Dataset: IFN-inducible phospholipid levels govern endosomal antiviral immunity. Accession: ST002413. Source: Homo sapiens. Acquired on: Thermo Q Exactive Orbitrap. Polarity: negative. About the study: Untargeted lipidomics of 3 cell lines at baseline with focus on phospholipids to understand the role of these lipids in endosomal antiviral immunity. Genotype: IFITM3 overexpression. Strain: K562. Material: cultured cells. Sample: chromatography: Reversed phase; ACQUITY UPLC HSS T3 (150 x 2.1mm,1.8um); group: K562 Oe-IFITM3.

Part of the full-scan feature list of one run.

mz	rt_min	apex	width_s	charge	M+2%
167.071	6.20	5.6e3	79	-	-
232.966	6.20	5.6e3	24	-	-
332.175	6.20	4.6e3	6	-	-
167.107	6.20	4.2e3	30	-	-
185.911	6.20	3.9e3	13	-	-
367.217	6.22	1.9e4	4	-	-
212.104	6.22	4.5e3	5	-	-
291.009	6.22	4.5e3	27	-	-
311.136	6.22	4.1e3	26	-	-
1165.991	6.23	5.3e3	42	-	-
255.223	6.23	5.0e3	8	-	-
266.152	6.23	4.8e3	15	-	-
407.917	6.25	5.3e3	19	-	-
226.190	6.25	4.1e3	3	-	-
512.301	6.25	4.5e3	3	-	-
526.317	6.25	4.1e3	3	-	-
265.218	6.25	3.9e3	8	-	-
271.193	6.26	5.3e3	19	-	-
211.098	6.26	4.3e3	13	-	-
1380.995	6.27	5.0e3	24	-	-
411.095	6.27	4.5e3	34	-	-
788.979	6.27	3.9e3	3	-	-
498.265	6.28	1.0e4	3	-	-
214.153	6.28	3.8e3	4	-	-
216.124	6.28	3.8e3	5	-	-
229.930	6.28	3.8e3	7	-	-
225.125	6.28	3.8e3	6	-	-
150.067	6.29	1.6e4	9	-	-
332.175	6.29	5.0e3	7	-	-
238.949	6.29	4.0e3	13	-	-
178.947	6.29	3.9e3	5	-	-
283.257	6.29	3.8e3	8	-	-
288.901	6.30	4.4e3	19	-	-
188.083	6.30	4.3e3	12	-	-
195.114	6.30	4.0e3	5	-	-
369.129	6.31	4.2e3	4	-	-
232.062	6.32	3.9e3	4	-	-
459.329	6.32	3.8e3	5	-	-
557.335	6.33	1.1e4	6	-	-
236.141	6.33	5.0e3	14	-	-
416.023	6.33	5.0e3	5	-	-
299.008	6.33	3.8e3	4	-	-
466.972	6.34	4.0e3	5	-	-
403.196	6.35	1.7e4	21	-	-
411.244	6.35	1.2e4	5	-	-
280.237	6.35	4.6e3	29	-	-
172.830	6.35	4.1e3	5	-	-
255.161	6.35	4.0e3	32	-	-
195.139	6.36	4.4e3	67	-	-
422.329	6.37	1.3e4	7	1	-
394.298	6.37	9.0e3	6	-	-
608.359	6.37	6.5e3	8	-	-
210.932	6.37	5.3e3	63	-	-
208.940	6.37	4.3e3	5	-	-
408.314	6.38	1.3e4	6	1	-
485.284	6.38	6.7e3	6	-	-
171.027	6.38	4.0e3	19	-	-
593.163	6.40	3.0e4	5	1	-
656.159	6.40	7.3e3	4	-	-
404.200	6.40	4.9e3	21	-	-
403.129	6.40	4.5e3	19	-	-
157.051	6.40	4.5e3	6	-	-
283.249	6.40	4.3e3	15	-	-
673.484	6.40	3.8e3	3	-	-
522.286	6.41	6.6e3	6	-	-
368.149	6.41	6.4e3	3	-	-
209.823	6.41	4.5e3	23	-	-
455.270	6.42	9.7e3	5	-	-
455.252	6.42	4.4e3	24	-	-
229.110	6.42	4.2e3	14	-	-
270.976	6.43	5.2e3	38	-	-
182.989	6.43	4.4e3	7	-	-
232.966	6.43	3.8e3	17	-	-
205.963	6.44	5.1e3	109	-	-
253.146	6.44	4.9e3	11	-	-
196.994	6.44	4.0e3	16	-	-
186.122	6.44	3.8e3	11	-	-
311.136	6.46	4.9e3	15	-	-
176.930	6.46	7.3e3	35	-	-
371.950	6.46	4.2e3	14	-	-
453.954	6.46	4.0e3	31	-	-
495.275	6.46	4.0e3	6	-	-
225.114	6.46	3.8e3	4	-	-
499.297	6.47	6.7e3	2	-	-
1281.002	6.47	5.6e3	29	-	-
255.089	6.47	4.6e3	14	-	-
255.223	6.48	4.7e3	12	-	-
421.933	6.48	4.1e3	9	-	-
299.160	6.50	4.6e3	26	-	-
339.328	6.50	3.9e3	17	-	-
303.201	6.51	8.0e3	13	-	-
268.237	6.51	5.7e3	49	-	-
311.188	6.51	4.4e3	8	-	-
150.067	6.52	1.3e4	4	-	-
1165.991	6.52	5.2e3	18	-	-
415.272	6.52	6.3e3	8	-	-
202.099	6.52	4.4e3	20	-	-
295.138	6.52	3.9e3	9	-	-
311.224	6.53	4.7e3	15	-	-
465.104	6.53	4.3e3	10	-	-
185.911	6.53	4.2e3	11	-	-
202.983	6.54	3.9e3	8	-	-
221.155	6.55	9.1e3	17	-	-
264.198	6.57	5.3e3	45	-	-
232.870	6.57	5.3e3	27	-	-
448.139	6.57	5.0e3	28	-	-
266.152	6.57	3.9e3	9	-	-
313.080	6.58	1.4e4	4	-	-
552.333	6.58	5.7e3	3	-	-
638.333	6.58	4.5e3	4	-	-
180.923	6.58	4.2e3	19	-	-
192.114	6.58	3.9e3	5	-	-
597.306	6.59	1.0e4	4	-	-
241.120	6.59	3.9e3	4	-	-
208.825	6.59	3.8e3	6	-	-
255.136	6.61	6.2e3	29	-	-
162.913	6.61	4.1e3	28	-	-
199.851	6.62	6.2e3	16	-	-
367.245	6.62	4.7e3	20	-	-
325.205	6.62	4.5e3	7	-	-
234.983	6.62	4.0e3	13	-	-
158.919	6.62	3.8e3	16	-	-
522.285	6.63	7.0e3	9	-	-
583.152	6.63	5.1e3	9	-	-
379.280	6.63	4.7e3	7	-	-
475.201	6.64	7.6e3	74	-	-
571.351	6.64	6.4e3	12	-	-
243.161	6.64	6.0e3	21	-	-
195.103	6.64	4.8e3	43	-	-
198.905	6.64	4.6e3	8	-	-
479.163	6.64	4.4e3	7	-	-
223.020	6.64	4.0e3	34	-	-
161.885	6.64	3.9e3	2	-	-
503.132	6.65	1.1e4	4	-	-
236.871	6.65	9.3e3	65	-	-
208.849	6.65	5.9e3	18	-	-
207.139	6.65	5.7e3	47	-	-
157.051	6.65	5.2e3	19	-	-
701.514	6.65	5.2e3	6	-	-
598.166	6.65	5.2e3	9	-	-
368.149	6.65	5.0e3	3	-	-
557.180	6.65	4.1e3	6	-	-
229.930	6.65	3.8e3	9	-	-
195.906	6.66	2.1e4	190	-	-
701.392	6.66	1.3e4	6	1	-
421.241	6.66	9.8e3	12	-	-
242.874	6.66	9.4e3	57	-	-
272.862	6.66	8.1e3	72	-	-
437.109	6.66	5.7e3	20	-	-
737.463	6.66	5.5e3	7	-	-
584.150	6.66	5.1e3	14	-	-
194.883	6.66	5.0e3	64	-	-
179.857	6.66	4.9e3	60	-	-
342.130	6.66	4.8e3	47	-	-
570.134	6.66	4.2e3	7	-	-
162.067	6.66	3.8e3	25	-	-
397.160	6.67	1.6e4	13	1	35
479.120	6.67	1.6e4	11	1	-
249.150	6.67	1.1e4	7	-	-
503.208	6.67	9.5e3	11	-	-
679.410	6.67	8.1e3	7	1	-
461.154	6.67	6.7e3	11	-	-
165.837	6.67	5.6e3	13	-	-
580.364	6.67	5.5e3	5	-	-
602.348	6.67	4.7e3	3	-	-
571.196	6.67	3.8e3	5	-	-
229.110	6.67	3.8e3	14	-	-
214.847	6.67	3.8e3	9	-	-
439.127	6.68	2.4e4	10	1	-
183.012	6.68	2.1e4	13	-	-
516.162	6.68	1.0e4	13	1	-
515.164	6.68	9.8e3	10	-	-
597.167	6.68	8.2e3	7	-	-
437.179	6.68	7.1e3	10	-	-
423.184	6.68	6.7e3	12	-	-
423.163	6.68	6.7e3	13	-	-
497.190	6.68	6.3e3	9	-	-
506.182	6.68	6.1e3	9	-	-
163.840	6.68	6.0e3	12	-	-
266.863	6.68	5.9e3	31	-	-
503.244	6.68	5.4e3	9	-	-
440.153	6.68	5.4e3	7	-	-
790.554	6.68	5.3e3	3	-	-
451.216	6.68	5.1e3	5	-	-
193.087	6.68	4.6e3	63	-	-
557.335	6.68	4.2e3	8	-	-
211.063	6.68	4.1e3	31	-	-
195.855	6.68	3.8e3	9	-	-
150.067	6.69	2.5e4	12	-	-
217.879	6.69	1.3e4	14	-	-
489.193	6.69	1.2e4	9	-	-
258.902	6.69	1.1e4	29	-	-
502.146	6.69	7.8e3	12	-	-
198.864	6.69	6.6e3	8	-	-
295.265	6.69	6.2e3	114	-	-
403.129	6.69	5.7e3	18	-	-
271.193	6.69	5.5e3	17	-	-
673.484	6.69	5.4e3	16	-	-
246.825	6.69	4.9e3	11	-	-
205.110	6.69	4.7e3	22	-	-
